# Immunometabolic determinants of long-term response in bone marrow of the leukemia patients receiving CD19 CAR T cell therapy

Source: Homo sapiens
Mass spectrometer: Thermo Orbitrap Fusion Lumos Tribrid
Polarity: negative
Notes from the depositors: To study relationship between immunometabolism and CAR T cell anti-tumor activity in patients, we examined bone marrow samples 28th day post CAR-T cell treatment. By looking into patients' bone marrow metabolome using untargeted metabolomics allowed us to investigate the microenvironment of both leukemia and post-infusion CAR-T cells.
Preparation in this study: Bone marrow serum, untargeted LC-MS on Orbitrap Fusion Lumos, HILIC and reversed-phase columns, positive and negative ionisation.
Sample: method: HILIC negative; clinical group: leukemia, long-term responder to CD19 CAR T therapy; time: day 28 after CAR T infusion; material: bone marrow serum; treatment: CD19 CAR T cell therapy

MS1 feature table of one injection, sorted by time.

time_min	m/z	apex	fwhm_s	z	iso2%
5.30	88.2918	1.3e5	11	-	-
5.30	335.1502	8.8e4	9	-	-
5.31	759.5665	9.6e5	4	1	-
5.31	540.3313	1.9e5	15	-	-
5.31	747.5668	1.6e5	3	1	-
5.31	137.0356	1.4e5	14	-	-
5.31	685.5300	1.3e5	3	1	-
5.31	351.1453	7.7e4	12	-	-
5.32	517.2293	2.2e5	5	1	-
5.32	178.2981	1.6e5	6	-	-
5.32	531.2088	1.5e5	11	-	-
5.32	353.1200	8.6e4	5	-	-
5.33	733.5511	4.7e5	3	1	11
5.33	435.1640	2.7e5	23	1	-
5.33	731.5358	1.2e5	4	-	-
5.33	527.3190	1.1e5	8	-	-
5.33	466.2941	8.3e4	12	-	-
5.34	197.0680	4.4e5	9	1	-
5.34	276.0441	7.8e4	6	-	-
5.35	411.2027	7.5e4	6	-	-
5.36	199.1704	1.1e5	10	-	-
5.37	95.0251	1.0e6	46	-	-
5.37	526.3154	3.8e5	10	-	-
5.37	213.0171	3.1e5	8	-	-
5.37	197.1547	7.0e4	5	-	-
5.38	310.1159	9.6e4	6	-	-
5.38	444.0658	7.1e4	13	-	-
5.39	469.1719	9.1e5	16	1	-
5.39	199.0379	7.5e5	8	1	38
5.39	500.2794	2.2e5	35	1	-
5.39	172.9579	1.3e5	9	-	-
5.39	251.0772	1.3e5	12	-	-
5.39	226.0568	1.1e5	8	-	-
5.40	476.2786	5.3e5	12	1	-
5.40	538.3520	2.5e5	3	1	-
5.40	464.3148	1.0e5	4	-	-
5.41	158.0652	9.6e4	22	-	-
5.41	245.1031	8.3e4	22	-	-
5.41	497.1676	7.9e4	11	-	-
5.41	300.2004	7.5e4	2	-	-
5.42	217.0423	5.0e5	14	1	-
5.42	157.0367	2.6e5	6	-	-
5.42	186.0408	1.3e5	8	-	-
5.42	73.0310	8.3e4	27	-	-
5.42	288.0087	7.8e4	9	-	-
5.43	207.0856	7.1e5	5	1	-
5.43	332.0206	4.1e5	9	-	-
5.43	206.0822	5.4e5	5	-	-
5.43	206.0670	1.0e5	11	-	-
5.43	93.0094	7.0e4	38	-	-
5.44	626.3474	6.4e5	4	1	19
5.44	104.0434	4.7e5	6	-	-
5.44	236.0930	1.2e5	5	-	-
5.44	552.3096	9.9e4	4	-	-
5.45	267.1085	1.1e6	9	1	-
5.45	277.0540	4.6e5	11	-	-
5.45	528.3099	4.4e5	3	1	-
5.45	171.1391	9.6e4	5	-	-
5.46	604.3624	1.0e6	4	1	11
5.46	341.9662	3.8e5	59	1	-
5.46	280.6220	3.8e5	3	2	-
5.46	530.3254	2.7e5	3	1	-
5.46	178.2942	1.1e5	3	-	-
5.46	192.0667	9.7e4	7	-	-
5.47	600.3316	1.7e5	3	1	-
5.47	193.0700	1.5e5	6	-	-
5.47	287.9756	8.7e4	15	-	-
5.47	100.0040	7.8e4	20	-	-
5.47	202.1085	7.0e4	5	-	-
5.47	432.9540	7.0e4	10	-	-
5.48	568.3624	6.8e5	4	1	-
5.48	494.3255	2.1e5	4	-	-
5.48	481.2808	1.4e5	2	-	-
5.49	464.3149	2.2e5	2	-	-
5.49	566.3468	1.6e5	4	1	-
5.49	248.0800	1.6e5	9	2	-
5.49	280.2363	1.3e5	12	-	-
5.49	622.3734	9.4e4	5	-	-
5.50	157.0619	1.3e6	25	-	-
5.50	561.3800	8.5e5	3	1	-
5.50	121.0295	4.4e5	25	-	-
5.50	81.0458	2.4e5	22	-	-
5.50	135.0121	2.3e5	7	-	-
5.50	178.2972	2.2e5	3	-	-
5.50	462.2995	2.0e5	2	-	-
5.50	469.1065	1.7e5	3	-	-
5.50	261.1092	1.7e5	5	-	-
5.50	125.0356	1.6e5	42	-	-
5.50	495.2733	1.5e5	3	-	-
5.50	78.9590	1.1e5	6	-	-
5.50	224.0693	8.9e4	3	-	-
5.50	138.5898	7.9e4	4	-	-
5.50	134.0472	7.5e4	34	-	-
5.51	281.0878	5.6e5	18	1	-
5.51	124.1219	5.4e5	24	1	-
5.51	576.3312	3.9e5	3	1	-
5.51	172.0979	3.6e5	6	-	-
5.51	598.3735	3.6e5	3	1	-
5.51	537.3317	3.5e5	2	1	-
5.51	530.3023	2.5e5	3	1	19
